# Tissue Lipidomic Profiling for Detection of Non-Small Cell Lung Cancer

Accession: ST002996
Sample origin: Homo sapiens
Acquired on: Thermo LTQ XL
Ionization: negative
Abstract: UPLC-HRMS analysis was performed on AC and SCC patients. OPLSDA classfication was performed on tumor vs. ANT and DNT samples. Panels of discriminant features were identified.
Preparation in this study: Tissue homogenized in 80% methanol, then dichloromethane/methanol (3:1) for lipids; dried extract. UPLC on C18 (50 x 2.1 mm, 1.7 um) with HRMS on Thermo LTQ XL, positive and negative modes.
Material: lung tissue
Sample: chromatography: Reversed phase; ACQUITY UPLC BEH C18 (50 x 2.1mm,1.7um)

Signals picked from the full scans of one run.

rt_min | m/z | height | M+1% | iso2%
14.72 | 207.9750 | 3.1e4 | - | -
14.72 | 964.7728 | 2.9e4 | - | -
14.72 | 826.6687 | 2.9e4 | - | -
14.74 | 713.6404 | 9.6e4 | - | -
14.74 | 714.6347 | 6.5e4 | - | -
14.76 | 938.7578 | 5.1e4 | 72 | -
14.76 | 134.0344 | 4.8e4 | - | -
14.76 | 217.0474 | 3.2e4 | - | -
14.78 | 985.7952 | 6.7e4 | 56 | -
14.78 | 1011.8111 | 4.4e4 | 75 | -
14.78 | 951.5123 | 2.7e4 | - | -
14.80 | 210.9485 | 3.2e4 | - | -
14.80 | 262.8791 | 2.7e4 | - | -
14.82 | 127.0363 | 3.8e4 | - | -
14.82 | 157.0104 | 3.0e4 | - | -
14.84 | 154.9723 | 5.0e5 | - | -
14.84 | 197.9620 | 3.0e5 | - | -
14.84 | 152.9766 | 2.7e5 | - | -
14.84 | 180.9718 | 1.8e5 | - | -
14.84 | 295.0639 | 1.8e5 | 9 | -
14.84 | 260.9734 | 1.5e5 | - | -
14.84 | 376.0853 | 1.4e5 | - | -
14.84 | 226.9775 | 1.2e5 | - | -
14.84 | 384.9345 | 1.2e5 | - | -
14.84 | 256.9544 | 1.1e5 | - | -
14.84 | 407.1678 | 7.8e4 | - | -
14.84 | 862.6842 | 4.0e4 | - | -
14.84 | 863.6866 | 4.0e4 | - | -
14.84 | 342.0524 | 3.9e4 | - | -
14.84 | 280.9659 | 3.6e4 | - | -
14.84 | 264.9337 | 3.2e4 | - | -
14.84 | 101.9792 | 3.1e4 | - | -
14.84 | 298.9566 | 3.1e4 | - | -
14.84 | 847.6454 | 3.0e4 | - | -
14.84 | 161.9770 | 3.0e4 | - | -
14.84 | 848.6505 | 2.7e4 | - | -
14.86 | 144.0263 | 9.4e4 | - | -
14.86 | 170.9429 | 4.3e4 | - | -
14.86 | 103.9749 | 3.6e4 | - | -
14.86 | 306.9369 | 3.2e4 | - | -
14.86 | 334.0750 | 3.1e4 | - | -
14.86 | 286.0264 | 2.7e4 | - | -
14.88 | 212.9098 | 7.7e4 | - | -
14.88 | 455.1010 | 7.4e4 | - | -
14.88 | 146.9645 | 5.5e4 | - | -
14.88 | 294.9497 | 5.4e4 | - | -
14.88 | 316.9472 | 3.4e4 | - | -
14.88 | 866.7003 | 2.7e4 | - | -
14.90 | 840.6840 | 1.3e5 | 56 | 15
14.90 | 939.5137 | 2.7e4 | 108 | -
14.92 | 170.8319 | 1.8e5 | - | -
14.92 | 299.9184 | 1.3e5 | - | -
14.92 | 168.8349 | 1.3e5 | - | -
14.92 | 172.8288 | 9.4e4 | - | -
14.92 | 174.8281 | 5.3e4 | - | -
14.92 | 982.7835 | 4.7e4 | 70 | -
14.92 | 377.0852 | 4.6e4 | - | -
14.94 | 180.8582 | 1.3e5 | - | -
14.94 | 178.8577 | 1.0e5 | - | -
14.94 | 212.8485 | 9.7e4 | - | -
14.94 | 1039.7933 | 9.5e4 | 66 | 28
14.94 | 1013.7768 | 6.9e4 | 89 | -
14.94 | 209.8488 | 6.3e4 | - | -
14.94 | 179.8590 | 5.2e4 | - | -
14.94 | 237.0254 | 2.8e4 | - | -
14.96 | 814.6678 | 2.9e4 | - | -
14.96 | 218.0097 | 2.8e4 | - | -
14.98 | 1016.8029 | 3.5e4 | 60 | -
14.98 | 710.4701 | 3.0e4 | 89 | -
14.98 | 321.2193 | 2.7e4 | - | -
15.00 | 723.4773 | 2.9e5 | 83 | -
15.00 | 238.8908 | 7.3e4 | - | -
15.00 | 505.3314 | 5.4e4 | - | -
15.00 | 390.8695 | 2.9e4 | - | -
15.04 | 161.9931 | 4.5e4 | - | -
15.04 | 209.0094 | 3.6e4 | - | -
15.04 | 231.9990 | 3.4e4 | - | -
15.10 | 1013.8267 | 3.0e4 | - | -
15.12 | 966.7883 | 3.1e4 | 68 | -
15.16 | 736.4850 | 3.1e4 | 109 | -
15.20 | 191.0187 | 5.7e4 | - | -
15.20 | 424.3295 | 2.9e4 | - | -
15.24 | 204.9992 | 5.8e4 | - | -
15.24 | 176.9929 | 5.0e4 | - | -
15.26 | 204.9880 | 3.9e4 | - | -
15.32 | 226.8293 | 3.0e4 | - | -
15.36 | 210.8479 | 8.1e4 | - | -
15.36 | 211.8494 | 5.0e4 | - | -
15.38 | 684.6068 | 5.9e4 | - | -
15.40 | 724.4841 | 1.3e5 | 81 | -
15.40 | 182.8603 | 8.0e4 | - | -
15.40 | 228.0154 | 3.4e4 | - | -
15.42 | 231.9307 | 4.2e5 | - | -
15.42 | 468.1348 | 1.3e5 | 23 | -
15.42 | 164.9928 | 1.0e5 | - | -
15.42 | 737.4933 | 4.9e4 | 80 | -
15.46 | 141.0191 | 3.1e4 | - | -
15.48 | 199.8039 | 1.5e5 | - | -
15.50 | 179.8590 | 7.9e4 | - | -
15.50 | 214.8453 | 4.7e4 | - | -
15.50 | 180.8545 | 3.9e4 | - | -
15.50 | 179.8555 | 3.4e4 | - | -
15.50 | 181.8559 | 2.8e4 | - | -
15.52 | 180.8581 | 2.1e5 | - | -
15.52 | 136.8901 | 1.6e5 | - | -
15.52 | 212.8485 | 1.5e5 | - | -
15.52 | 177.8586 | 1.5e5 | - | -
15.52 | 174.8596 | 1.4e5 | - | -
15.52 | 178.8577 | 1.4e5 | - | -
15.52 | 209.8488 | 9.0e4 | - | -
15.52 | 206.8497 | 7.8e4 | - | -
15.52 | 208.8477 | 6.1e4 | - | -
15.52 | 214.8503 | 5.4e4 | - | -
15.52 | 184.8573 | 3.1e4 | - | -
15.54 | 176.8577 | 8.9e4 | - | -
15.54 | 182.8553 | 6.9e4 | - | -
15.54 | 135.8933 | 6.2e4 | - | -
15.54 | 132.8986 | 3.2e4 | - | -
15.56 | 231.0150 | 3.1e4 | - | -
15.58 | 168.0037 | 4.7e4 | - | -
15.58 | 195.0497 | 3.3e4 | - | -
15.58 | 264.7659 | 3.1e4 | - | -
15.58 | 117.9175 | 3.0e4 | - | -
15.58 | 1082.8727 | 2.7e4 | - | -
15.60 | 723.4770 | 1.9e5 | 112 | -
15.60 | 725.4924 | 1.8e5 | 76 | -
15.60 | 124.0058 | 6.7e4 | - | -
15.60 | 736.4843 | 6.2e4 | 54 | -
15.60 | 222.8772 | 6.2e4 | - | -
15.60 | 738.4999 | 5.2e4 | 74 | -
15.60 | 139.0133 | 5.2e4 | - | -
15.60 | 150.8881 | 4.6e4 | - | -
15.60 | 243.1787 | 4.2e4 | - | -
15.60 | 220.8765 | 4.2e4 | - | -
15.60 | 139.9974 | 4.0e4 | - | -
15.60 | 143.8974 | 3.3e4 | - | -
15.60 | 175.8269 | 3.2e4 | - | -
15.60 | 342.0523 | 3.0e4 | - | -
15.60 | 233.9294 | 2.8e4 | - | -
15.60 | 231.0864 | 2.8e4 | - | -
15.62 | 134.8931 | 4.4e5 | - | -
15.62 | 174.8277 | 4.3e5 | - | -
15.62 | 139.0055 | 3.9e5 | 7 | -
15.62 | 174.9547 | 3.7e5 | - | -
15.62 | 126.9034 | 3.2e5 | - | -
15.62 | 136.0137 | 1.9e5 | - | -
15.62 | 176.8249 | 1.8e5 | - | -
15.62 | 256.9544 | 1.7e5 | - | -
15.62 | 162.8920 | 1.7e5 | - | -
15.62 | 145.0491 | 1.5e5 | - | -
15.62 | 255.8214 | 1.4e5 | - | -
15.62 | 217.0474 | 1.4e5 | - | -
15.62 | 387.1137 | 1.4e5 | - | -
15.62 | 190.8871 | 1.3e5 | - | -
15.62 | 159.8924 | 1.2e5 | - | -
15.62 | 265.1473 | 1.2e5 | - | -
15.62 | 156.8934 | 1.1e5 | - | -
15.62 | 188.0089 | 9.9e4 | - | -
15.62 | 160.8405 | 9.5e4 | - | -
15.62 | 189.0071 | 8.2e4 | - | -
15.62 | 187.8875 | 7.7e4 | - | -
15.62 | 158.9771 | 7.6e4 | - | -
15.62 | 188.8865 | 7.6e4 | - | -
15.62 | 308.0981 | 7.2e4 | - | -
15.62 | 132.8663 | 7.1e4 | - | -
15.62 | 161.8926 | 7.1e4 | - | -
15.62 | 204.9560 | 7.0e4 | - | -
15.62 | 164.8941 | 7.0e4 | - | -
15.62 | 117.0176 | 6.9e4 | - | -
15.62 | 227.0764 | 6.7e4 | - | -
15.62 | 155.0083 | 6.7e4 | - | -
15.62 | 152.0087 | 6.5e4 | - | -
15.62 | 144.9220 | 6.3e4 | - | -
15.62 | 237.0256 | 6.2e4 | - | -
15.62 | 169.8325 | 5.9e4 | - | -
15.62 | 189.8878 | 5.7e4 | - | -
15.62 | 163.0597 | 5.6e4 | - | -
15.62 | 262.7682 | 5.3e4 | - | -
15.62 | 219.0445 | 4.8e4 | - | -
15.62 | 216.8785 | 4.7e4 | - | -
15.62 | 210.9486 | 4.6e4 | - | -
15.62 | 310.9306 | 4.5e4 | - | -
15.62 | 109.0027 | 4.4e4 | - | -
15.62 | 161.8843 | 4.3e4 | - | -
15.62 | 146.8970 | 4.2e4 | - | -
15.62 | 306.0827 | 3.9e4 | - | -
15.62 | 230.9549 | 3.8e4 | - | -
15.62 | 163.0135 | 3.8e4 | - | -
15.62 | 339.1994 | 3.7e4 | - | -
15.62 | 280.9376 | 3.6e4 | - | -
15.62 | 378.1528 | 3.5e4 | - | -
15.62 | 144.8963 | 3.4e4 | - | -
15.62 | 183.9987 | 3.4e4 | - | -
15.62 | 158.8846 | 3.4e4 | - | -
15.62 | 311.1680 | 3.4e4 | - | -
15.62 | 710.4696 | 3.2e4 | - | -
15.62 | 221.8777 | 3.1e4 | - | -
15.62 | 496.1284 | 3.1e4 | - | -
15.62 | 156.9796 | 3.1e4 | - | -
15.62 | 162.0295 | 3.0e4 | - | -
